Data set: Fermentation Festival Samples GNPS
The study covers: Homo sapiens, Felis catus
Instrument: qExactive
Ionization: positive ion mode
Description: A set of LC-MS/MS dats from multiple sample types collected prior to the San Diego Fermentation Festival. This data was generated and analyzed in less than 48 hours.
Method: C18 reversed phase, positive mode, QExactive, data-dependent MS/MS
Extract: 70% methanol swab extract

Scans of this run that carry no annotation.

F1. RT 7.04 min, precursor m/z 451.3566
m/e          Relative
-------------------------
187.148      100
201.163      81
203.179      16
189.164      14
391.335      14
121.101      9
131.085      8
145.101      8
175.148      8
109.101      8
135.117      8
107.086      7
149.132      7
119.086      6
147.117      6
173.132      6
159.116      6
191.179      6
105.070      6
133.101      5
261.184      5
241.194      5
161.132      5
199.148      5
137.132      4
253.195      4
123.117      3
217.195      3

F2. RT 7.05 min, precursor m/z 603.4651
m/e          Relative
-------------------------
339.220      100
321.209      48
357.229      8

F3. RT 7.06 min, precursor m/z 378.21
m/e          Relative
-------------------------
355.192      100
337.182      76
335.166      75
353.177      13
333.151      10
257.083      4
255.067      3
237.057      2

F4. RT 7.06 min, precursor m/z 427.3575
m/e          Relative
-------------------------
427.360      100
409.346      76
191.106      50
109.101      47
287.200      35
175.111      31
107.086      27
121.101      26
173.096      25
137.132      24
391.336      24
123.117      23
135.117      23
133.101      23
147.117      23
217.158      22
149.132      21
269.190      20
145.101      18
161.133      16
159.117      16
261.184      16
111.117      15
105.070      14
187.149      13
163.148      12
381.354      12
199.148      12

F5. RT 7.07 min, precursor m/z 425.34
m/e          Relative
-------------------------
109.101      100
121.101      67
135.117      54
149.132      53
123.117      50
191.179      47
107.086      47
147.117      44
203.179      40
161.132      39
189.163      38
163.148      36
217.195      35
133.101      34
175.148      34
119.086      33
407.371      31
201.163      26
187.148      25
173.132      25
137.132      24
159.117      24
177.164      24
145.101      21
205.194      21
229.195      19
231.210      17
215.179      17

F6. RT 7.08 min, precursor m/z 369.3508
m/e          Relative
-------------------------
147.117      100
369.351      93
161.132      81
135.117      54
109.101      53
175.148      36
149.132      27
123.117      25
215.179      23
121.101      22
133.101      20
243.210      20
107.086      19
259.241      19
189.163      18
119.086      17
203.179      17
105.070      15
229.195      14
233.226      13
257.226      13
287.272      13
201.163      13
163.148      13
111.117      12
217.194      11
137.132      10
193.195      9

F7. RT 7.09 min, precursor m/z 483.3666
m/e          Relative
-------------------------
125.096      100
189.112      47
107.086      20
109.101      19
227.127      16
171.101      16
135.080      12
123.117      9
153.091      8
137.132      3
143.107      3
133.101      3
442.336      2
239.236      2
119.086      2

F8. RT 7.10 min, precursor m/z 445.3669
m/e          Relative
-------------------------
409.346      100
427.356      98
107.086      89
109.101      84
269.189      76
121.101      69
147.117      66
149.133      64
135.117      58
145.101      56
123.117      55
159.117      51
111.117      46
133.101      42
191.107      42
381.352      39
105.070      38
119.085      38
287.200      38
173.096      36
161.132      36
163.148      34
199.148      33
189.164      32
187.148      32
161.096      31
203.179      31
137.132      30

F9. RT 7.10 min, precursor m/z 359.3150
m/e          Relative
-------------------------
341.304      100
109.101      91
123.117      43
111.117      31
285.279      19
137.132      18
151.148      7
267.268      5
103.076      5
125.132      5
249.257      2

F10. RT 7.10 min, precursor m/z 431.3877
m/e          Relative
-------------------------
413.377      100
395.367      52
159.117      37
173.132      16
213.163      15
109.101      15
135.117      15
147.117      14
133.101      14
161.132      14
201.163      14
187.148      13
255.210      13
105.070      13
145.101      12
241.194      12
121.101      11
149.132      11
107.086      10
123.117      10
199.148      9
177.127      9
111.117      9
227.179      9
215.179      8
163.148      7
175.148      7
119.086      7

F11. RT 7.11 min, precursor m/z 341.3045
m/e          Relative
-------------------------
341.305      100
109.101      39
111.117      15
123.117      15
285.279      14
103.075      9
121.101      8
137.133      7
135.117      4
149.133      4
177.012      3
119.085      3
147.117      3
267.269      3
191.002      3
132.086      3
107.086      2
201.164      2
292.261      2
304.036      2
178.176      2
245.224      2

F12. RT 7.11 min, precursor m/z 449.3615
m/e          Relative
-------------------------
367.335      100
413.341      66
187.148      47
109.101      38
385.345      37
395.332      33
135.117      28
107.086      28
145.101      25
213.163      24
199.148      15
147.117      14
273.185      14
227.179      14
123.117      14
241.196      13
133.101      13
121.101      13
119.086      13
105.070      12
111.117      12
201.163      11
275.272      11
149.132      10
195.098      10
287.201      10
173.132      9
159.117      9

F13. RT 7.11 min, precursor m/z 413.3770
m/e          Relative
-------------------------
395.366      100
159.117      48
413.377      32
173.132      24
213.163      22
161.132      21
255.210      20
201.163      18
147.117      18
133.101      17
187.148      16
109.101      15
145.101      14
105.070      13
241.194      13
135.117      11
215.179      11
121.101      11
123.117      11
199.148      10
149.132      10
107.086      10
175.148      10
227.179      10
119.086      9
177.127      9
111.117      8
131.085      8

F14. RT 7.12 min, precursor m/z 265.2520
m/e          Relative
-------------------------
265.252      100
247.242      60
109.101      54
135.117      54
121.101      54
149.132      38
107.086      24
123.117      23
111.117      20
163.148      19
177.163      15
137.132      13
151.148      12
191.179      10
165.164      10
111.081      10
139.112      9
113.096      4
153.127      4
125.096      3
181.157      3
205.196      3
125.132      3
145.102      2
248.293      2
141.126      2

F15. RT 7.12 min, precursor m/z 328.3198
m/e          Relative
-------------------------
111.117      100
109.101      62
121.101      58
135.116      52
100.076      51
114.091      51
149.132      51
310.310      47
111.081      43
107.086      37
125.096      37
275.271      32
163.147      31
328.321      30
128.107      27
125.132      27
139.112      25
142.123      21
123.117      21
293.283      18
219.210      10
137.132      10
191.179      9
268.299      8
153.127      8
177.164      7
292.299      5
205.196      5

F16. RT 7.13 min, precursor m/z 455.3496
m/e          Relative
-------------------------
137.132      100
187.148      88
109.101      57
191.179      51
123.117      51
437.340      48
455.355      46
395.329      43
121.101      33
377.319      32
215.142      30
147.117      29
135.117      27
149.132      26
227.179      26
161.132      25
133.101      25
189.164      25
217.158      24
159.116      24
173.132      23
107.086      22
199.148      22
203.179      20
205.158      20
251.054      18
119.085      18
185.132      17

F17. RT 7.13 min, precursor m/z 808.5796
m/e          Relative
-------------------------
146.981      100
625.517      33
603.534      24
808.575      16
467.252      7
265.252      5
109.101      4

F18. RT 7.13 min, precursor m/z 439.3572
m/e          Relative
-------------------------
439.357      100
137.132      44
109.101      44
421.346      34
123.117      34
121.101      27
119.086      21
191.179      21
173.132      21
135.117      19
107.086      16
147.117      16
175.148      16
149.132      15
133.101      15
159.117      15
163.148      15
201.163      14
219.173      13
161.133      13
187.147      12
189.163      12
235.169      12
217.194      11
213.164      11
203.179      11
215.179      10
199.148      10

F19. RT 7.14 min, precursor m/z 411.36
m/e          Relative
-------------------------
393.352      100
109.101      90
121.101      85
161.132      66
159.117      62
157.101      55
147.117      53
135.117      52
133.101      47
107.086      45
123.117      34
253.195      33
119.085      32
109.065      30
145.101      30
149.133      30
173.132      28
163.148      28
137.132      28
191.179      27
175.111      27
211.149      25
187.148      23
105.070      23
199.148      22
203.179      22
201.163      22
189.163      22

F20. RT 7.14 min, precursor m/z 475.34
m/e          Relative
-------------------------
195.099      100
307.108      49
363.171      33
251.046      17
109.101      17
349.269      10
421.343      4
411.363      4
439.362      3
135.116      3
143.107      3
107.086      3
145.101      3
155.106      3
373.709      3
177.091      3
159.117      3
179.142      2
156.110      2
105.070      2
165.128      2

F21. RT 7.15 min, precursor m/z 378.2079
m/e          Relative
-------------------------
337.182      100
335.166      71
355.192      67
333.153      11
353.175      10
257.083      4
255.068      2
321.128      2

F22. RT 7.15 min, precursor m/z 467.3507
m/e          Relative
-------------------------
187.148      100
175.148      83
201.163      75
269.226      62
109.101      40
467.350      40
151.112      38
189.163      35
407.330      24
123.117      21
121.101      21
173.132      21
159.117      19
215.179      19
133.101      18
145.101      18
199.148      17
119.086      16
389.319      16
161.132      15
213.163      14
147.117      14
135.117      13
203.179      12
185.132      12
219.174      12
107.086      12
449.341      11

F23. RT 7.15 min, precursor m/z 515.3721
m/e          Relative
-------------------------
191.179      100
187.148      51
147.117      36
161.132      32
395.330      30
189.163      28
203.179      27
135.117      22
173.132      22
133.101      21
175.148      19
377.320      19
121.101      18
515.375      17
119.086      16
217.194      16
149.132      16
205.159      15
191.143      14
159.116      14
437.340      13
105.070      12
215.179      12
109.101      12
163.148      12
201.163      11
233.153      11
247.170      10

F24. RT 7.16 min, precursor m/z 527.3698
m/e          Relative
-------------------------
187.148      100
175.148      68
151.112      62
201.163      60
269.226      56
109.101      32
189.163      25
123.117      23
407.330      18
215.179      17
199.148      16
173.132      14
161.132      13
121.101      13
145.101      12
133.101      12
147.117      12
159.117      11
389.319      11
219.174      11
486.364      11
467.351      11
119.085      11
203.179      10
213.163      10
357.241      10
449.340      10
107.086      10

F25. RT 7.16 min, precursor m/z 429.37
m/e          Relative
-------------------------
411.362      100
393.351      96
429.374      90
159.117      43
109.101      35
135.117      32
147.117      30
253.194      28
145.101      28
121.101      26
107.086      26
149.132      25
157.101      25
123.117      23
133.101      22
161.132      21
175.111      20
239.179      19
187.148      18
173.132      18
213.164      18
105.070      18
111.117      17
185.133      17
119.086      17
199.148      17
211.147      17
271.206      16

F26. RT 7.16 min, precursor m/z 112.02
m/e          Relative
-------------------------
100.957      100
104.952      67

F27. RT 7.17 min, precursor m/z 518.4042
m/e          Relative
-------------------------
227.127      100
189.112      50
483.367      48
313.273      48
125.096      38
245.138      36
171.101      17
109.101      6
107.086      6
239.236      5
123.117      4
153.091      4
143.107      4
477.333      4
135.080      4

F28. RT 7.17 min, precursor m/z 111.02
m/e          Relative
-------------------------
102.957      100
106.015      27

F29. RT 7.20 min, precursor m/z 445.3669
m/e          Relative
-------------------------
427.356      100
409.346      75
287.200      71
269.189      57
145.101      50
391.335      48
109.101      48
107.086      41
159.117      39
147.117      38
251.179      38
135.117      37
121.101      36
273.185      35
255.174      34
445.369      34
173.096      31
133.101      31
149.132      29
173.132      29
123.117      28
381.352      28
185.132      28
111.117      27
119.085      27
199.148      27
245.153      26
227.179      24

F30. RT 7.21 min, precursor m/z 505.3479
m/e          Relative
-------------------------
505.347      100
249.109      27
464.321      10
199.131      6
195.099      2
503.424      2
445.324      2
200.136      2
231.099      2
106.023      2
325.238      2

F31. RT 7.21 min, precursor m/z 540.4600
m/e          Relative
-------------------------
138.091      100
156.102      71
522.451      55
540.464      32
174.112      27
126.091      20
139.075      16
110.097      11
121.065      9
120.081      8
504.441      6
111.081      6
108.081      4
486.430      2

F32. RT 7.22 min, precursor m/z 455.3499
m/e          Relative
-------------------------
437.340      100
455.352      71
395.330      28
217.158      18
109.101      18
107.086      9
121.101      9
123.117      8
419.334      8
175.148      8
133.101      8
137.133      7
147.117      7
191.180      7
119.086      7
135.117      7
187.149      7
149.133      7
409.349      6
205.196      6
161.133      5
153.091      5
189.165      5
173.133      5
203.180      5
159.117      3
205.160      3
191.143      3

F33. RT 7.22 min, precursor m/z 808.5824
m/e          Relative
-------------------------
146.982      100
625.516      38
603.534      25
808.586      24
467.251      7
265.252      6
109.101      5
121.101      4

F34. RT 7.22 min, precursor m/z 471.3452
m/e          Relative
-------------------------
471.350      100
231.210      94
121.101      47
107.086      35
161.132      34
395.367      33
109.101      31
135.117      27
149.132      27
123.117      25
159.117      24
147.117      22
133.101      20
453.335      17
217.195      17
163.148      16
175.148      16
191.179      16
137.132      14
425.339      14
189.163      12
119.085      12
145.101      11
173.133      11
203.180      11
187.147      10
213.164      10
201.164      10

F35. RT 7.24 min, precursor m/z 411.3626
m/e          Relative
-------------------------
411.367      100
109.101      71
393.353      61
191.179      60
161.132      57
147.117      57
159.117      54
133.101      50
135.117      47
121.101      44
107.086      41
149.132      41
119.086      36
123.117      35
203.179      35
175.148      34
157.101      32
163.148      31
189.164      29
173.132      28
201.163      27
145.101      22
137.132      21
105.070      20
177.163      20
215.179      19
213.164      17
199.148      17

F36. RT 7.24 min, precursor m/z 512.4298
m/e          Relative
-------------------------
138.091      100
156.102      81
494.419      60
512.432      36
174.112      29
126.091      26
139.075      20
121.065      13
110.097      11
120.081      9
476.408      8
111.081      6
109.101      5
108.081      3
203.179      3
471.344      3

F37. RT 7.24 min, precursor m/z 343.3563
m/e          Relative
-------------------------
111.117      100
163.075      72
105.034      49
125.133      29
105.071      6
133.102      6
107.086      6
121.101      5
157.100      5
123.116      5
131.000      4

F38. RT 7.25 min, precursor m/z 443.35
m/e          Relative
-------------------------
425.340      100
109.101      20
383.330      13
123.117      12
121.101      11
231.211      10
135.117      9
205.159      9
407.330      9
443.347      8
149.132      8
205.195      8
147.117      8
107.086      8
137.132      7
163.148      7
175.147      7
161.132      7
397.347      6
271.242      6
133.101      5
187.148      5
111.117      5
287.199      5
141.054      5
173.132      5
379.336      4
159.117      4

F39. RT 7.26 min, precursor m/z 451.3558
m/e          Relative
-------------------------
201.163      100
187.148      89
391.335      55
203.179      51
109.101      33
215.179      32
189.163      31
175.148      30
241.194      29
137.132      29
121.101      28
107.086      25
135.117      23
147.117      23
123.117      23
177.163      22
149.132      21
213.163      21
133.101      21
239.179      21
161.132      18
119.085      18
451.357      18
173.132      17
145.101      16
199.148      15
217.195      15
255.210      14

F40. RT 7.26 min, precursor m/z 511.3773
m/e          Relative
-------------------------
203.179      100
175.148      83
201.163      63
187.148      62
189.163      49
133.101      46
147.117      40
109.101      35
161.132      34
119.086      33
391.335      33
121.101      28
215.179      25
173.132      22
177.163      21
135.117      21
107.086      21
281.226      18
229.195      18
451.356      16
105.070      16
163.148      15
159.116      14
191.179      14
185.132      14
217.195      12
199.148      12
149.132      12

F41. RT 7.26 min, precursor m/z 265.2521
m/e          Relative
-------------------------
265.252      100
247.241      70
135.117      69
121.101      62
109.101      56
149.132      44
123.117      32
111.117      30
163.148      27
107.086      27
177.164      16
137.132      15
191.179      13
111.081      13
151.148      12
165.163      6
177.091      6
149.023      6
153.126      3
125.133      3
113.097      3
168.874      2

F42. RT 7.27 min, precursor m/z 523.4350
m/e          Relative
-------------------------
277.216      100
109.101      51
111.081      43
165.127      40
295.225      39
135.117      35
147.117      32
121.101      32
123.116      29
151.112      29
149.132      28
113.096      28
133.101      27
107.086      27
161.132      23
177.127      21
125.096      20
249.220      18
119.086      17
211.205      16
137.096      10
179.143      10
111.117      10
139.111      9
259.206      9
239.125      9
143.107      9
189.112      8

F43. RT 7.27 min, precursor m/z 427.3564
m/e          Relative
-------------------------
109.101      100
205.195      97
427.357      60
121.101      58
149.132      47
135.117      40
107.086      32
217.194      30
231.210      28
123.117      28
137.132      25
147.117      22
153.091      22
167.106      22
203.179      21
163.148      19
409.345      18
161.132      16
133.101      16
191.179      13
303.231      13
119.086      13
175.148      12
245.226      11
209.153      11
111.117      10
343.262      10
331.262      10

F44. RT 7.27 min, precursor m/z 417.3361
m/e          Relative
-------------------------
291.268      100
109.065      27
109.101      21
135.117      18
107.086      16
133.101      15
121.101      8
149.132      7
161.132      6
199.148      6
187.148      6
145.101      6
147.117      6
105.070      5
171.117      5
185.131      5
163.148      5
255.172      5
123.116      5
241.194      4
399.320      4
189.164      4
300.202      4
159.116      4
273.256      4
353.317      4
151.111      4
323.919      4

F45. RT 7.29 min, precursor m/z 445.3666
m/e          Relative
-------------------------
409.345      100
427.355      94
109.101      84
445.368      54
381.351      50
145.101      44
147.116      44
391.336      43
107.086      42
269.190      42
173.096      41
133.101      39
123.117      39
135.117      39
287.200      37
121.101      36
173.132      33
149.132      33
159.117      32
245.153      30
199.148      30
185.132      28
255.174      27
251.179      27
213.163      27
111.117      26
227.178      26
165.164      25

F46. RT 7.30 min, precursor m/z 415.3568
m/e          Relative
-------------------------
415.356      100
397.345      80
379.336      53
109.101      40
107.086      27
135.117      26
159.116      26
133.101      25
123.117      24
157.101      23
147.116      23
275.236      21
185.132      19
145.101      19
111.117      18
105.070      17
121.101      17
253.195      16
161.132      16
213.163      15
215.179      15
199.147      14
239.179      14
257.189      14
149.132      13
119.086      13
271.204      13
197.132      13

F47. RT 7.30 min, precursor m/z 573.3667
m/e          Relative
-------------------------
257.029      100
397.346      25
183.029      11
211.023      10
239.018      6
165.018      5
167.035      2

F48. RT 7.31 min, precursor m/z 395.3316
m/e          Relative
-------------------------
159.117      100
145.101      90
147.117      58
133.101      52
109.101      51
251.179      51
213.163      48
199.148      46
211.148      42
107.086      36
161.132      35
173.132      35
105.070      31
253.194      31
293.225      29
123.117      29
125.132      29
157.101      28
377.319      27
185.132      26
121.101      25
187.148      23
131.086      22
255.211      21
119.086      20
171.117      20
135.116      19
241.195      19

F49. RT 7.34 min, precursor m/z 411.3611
m/e          Relative
-------------------------
411.363      100
393.351      76
109.065      67
109.101      52
159.117      39
161.132      27
123.117      26
157.101      26
107.086      24
147.116      22
145.101      21
253.195      20
121.101      20
133.101      19
135.116      19
127.075      18
239.178      16
111.117      16
105.070      16
173.132      15
185.132      15
225.163      14
131.085      14
149.132      14
199.147      13
175.112      13
197.132      13
119.086      13

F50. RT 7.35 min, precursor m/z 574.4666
m/e          Relative
-------------------------
154.086      100
172.096      74
538.445      57
137.060      38
190.107      34
556.456      33
142.086      32
136.075      22
155.070      19
520.438      11
133.086      9
108.081      8
124.076      8
109.065      6
111.081      6
208.118      5
378.371      4
384.383      4
126.091      4

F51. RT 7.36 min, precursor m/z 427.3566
m/e          Relative
-------------------------
427.358      100
409.345      34
109.101      23
381.351      18
123.117      18
135.117      17
191.106      14
107.086      14
121.101      14
163.148      13
147.116      13
149.132      12
137.132      12
161.132      12
159.117      11
145.101      10
133.101      10
175.111      10
177.164      9
391.335      9
111.117      9
173.132      9
191.179      8
173.096      8
119.086      7
175.148      7
241.194      7
201.163      6
